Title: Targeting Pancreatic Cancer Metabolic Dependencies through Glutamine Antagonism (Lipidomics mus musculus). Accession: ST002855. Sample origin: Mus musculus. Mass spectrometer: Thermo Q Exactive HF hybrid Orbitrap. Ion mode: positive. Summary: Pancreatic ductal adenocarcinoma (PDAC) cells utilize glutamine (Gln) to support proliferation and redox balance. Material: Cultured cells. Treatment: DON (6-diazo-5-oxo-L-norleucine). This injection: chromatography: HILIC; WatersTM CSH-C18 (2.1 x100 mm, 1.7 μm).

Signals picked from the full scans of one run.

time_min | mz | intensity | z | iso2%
11.39 | 793.5154 | 1.5e4 | 2 | -
11.39 | 952.4645 | 1.5e4 | 1 | -
11.39 | 747.5386 | 1.4e4 | - | -
11.39 | 703.9079 | 1.3e4 | - | -
11.39 | 867.4875 | 1.3e4 | - | -
11.39 | 907.6102 | 1.3e4 | - | -
11.39 | 462.3615 | 1.3e4 | - | -
11.39 | 965.4556 | 1.2e4 | - | -
11.41 | 807.5584 | 9.9e4 | 1 | 11
11.41 | 770.5694 | 5.3e4 | - | -
11.41 | 797.0238 | 4.6e4 | 1 | -
11.41 | 868.4921 | 4.1e4 | 1 | 27
11.41 | 738.5405 | 2.8e4 | 1 | -
11.41 | 895.5113 | 2.7e4 | 1 | -
11.41 | 796.5216 | 2.5e4 | - | -
11.41 | 371.2641 | 2.0e4 | - | -
11.41 | 1148.3086 | 1.9e4 | - | -
11.41 | 1406.1430 | 1.6e4 | - | -
11.41 | 865.5180 | 1.2e4 | - | -
11.41 | 811.0359 | 1.2e4 | - | -
11.41 | 682.5793 | 1.2e4 | - | -
11.48 | 690.5435 | 8.9e4 | 1 | 10
11.48 | 445.2386 | 1.4e4 | - | -
11.50 | 578.9054 | 1.5e5 | 1 | -
11.50 | 595.9307 | 1.1e5 | 1 | -
11.50 | 593.9057 | 1.1e5 | - | -
11.50 | 593.9425 | 7.5e4 | - | -
11.50 | 619.9185 | 5.7e4 | - | -
11.50 | 574.9110 | 5.5e4 | - | -
11.50 | 553.8940 | 4.7e4 | - | -
11.50 | 619.8821 | 4.6e4 | - | -
11.50 | 554.9057 | 4.6e4 | - | -
11.50 | 531.8894 | 4.1e4 | - | -
11.50 | 907.5283 | 4.0e4 | 1 | -
11.50 | 551.8951 | 3.1e4 | - | -
11.50 | 615.8880 | 3.0e4 | - | -
11.50 | 576.9100 | 2.8e4 | - | -
11.50 | 581.9162 | 2.3e4 | - | -
11.50 | 535.9099 | 1.9e4 | - | -
11.50 | 799.5101 | 1.5e4 | 1 | -
11.50 | 360.3620 | 1.4e4 | - | -
11.50 | 535.9206 | 1.3e4 | - | -
11.50 | 420.2954 | 1.2e4 | - | -
11.52 | 885.5464 | 7.5e4 | 1 | -
11.52 | 778.5745 | 3.5e4 | 1 | -
11.52 | 797.5294 | 3.4e4 | 1 | -
11.52 | 604.5381 | 2.7e4 | - | -
11.52 | 771.5726 | 2.4e4 | - | -
11.52 | 740.5207 | 1.8e4 | - | -
11.52 | 712.5249 | 1.6e4 | 1 | -
11.52 | 365.2659 | 1.4e4 | - | -
11.54 | 764.5911 | 1.5e5 | 1 | 9
11.54 | 369.3513 | 1.2e5 | 1 | -
11.54 | 376.2091 | 5.8e4 | 1 | -
11.54 | 714.5434 | 5.2e4 | 1 | -
11.54 | 353.2660 | 5.1e4 | - | -
11.54 | 786.4787 | 4.4e4 | 1 | 32
11.54 | 718.5381 | 4.2e4 | 1 | -
11.54 | 884.6065 | 3.8e4 | 1 | -
11.54 | 744.4942 | 3.6e4 | 1 | -
11.54 | 790.5743 | 3.5e4 | 1 | -
11.54 | 795.6992 | 3.0e4 | 1 | -
11.54 | 355.2636 | 2.8e4 | - | -
11.54 | 614.4088 | 2.6e4 | 1 | -
11.54 | 374.3261 | 1.9e4 | - | -
11.54 | 758.4842 | 1.8e4 | 1 | -
11.54 | 450.3704 | 1.7e4 | - | -
11.54 | 409.3437 | 1.7e4 | - | -
11.54 | 470.4202 | 1.6e4 | - | -
11.54 | 819.5124 | 1.5e4 | 1 | -
11.54 | 736.5253 | 1.4e4 | - | -
11.54 | 762.6007 | 1.4e4 | - | -
11.56 | 813.4977 | 1.4e5 | 1 | -
11.56 | 381.2972 | 6.9e4 | 1 | -
11.56 | 423.3806 | 4.6e4 | 1 | -
11.56 | 848.4688 | 3.6e4 | 1 | -
11.56 | 826.4872 | 2.2e4 | 1 | -
11.56 | 862.6247 | 1.9e4 | 1 | -
11.56 | 871.4563 | 1.8e4 | - | -
11.56 | 446.7203 | 1.6e4 | - | -
11.56 | 618.5129 | 1.3e4 | 1 | -
11.56 | 370.2584 | 1.2e4 | - | -
11.58 | 369.2380 | 4.5e4 | - | -
11.58 | 810.5238 | 3.9e4 | 1 | -
11.58 | 412.2803 | 3.3e4 | 1 | -
11.58 | 890.6381 | 1.7e4 | 1 | -
11.58 | 898.4750 | 1.2e4 | - | -
11.58 | 605.4560 | 1.2e4 | - | -
11.60 | 854.5669 | 4.8e4 | 1 | 18
11.60 | 939.5446 | 1.2e4 | - | -
11.63 | 919.5286 | 2.7e4 | 1 | -
11.63 | 805.5548 | 1.3e4 | - | -
11.65 | 892.5911 | 7.1e4 | 1 | 14
11.65 | 897.5468 | 4.6e4 | 1 | 16
11.65 | 615.5349 | 3.4e4 | 1 | -
11.65 | 875.5647 | 2.2e4 | 1 | -
11.65 | 533.4163 | 1.3e4 | - | -
11.67 | 792.5739 | 3.4e4 | 1 | -
11.69 | 782.5694 | 1.6e5 | 1 | -
11.69 | 698.5123 | 4.1e4 | 1 | -
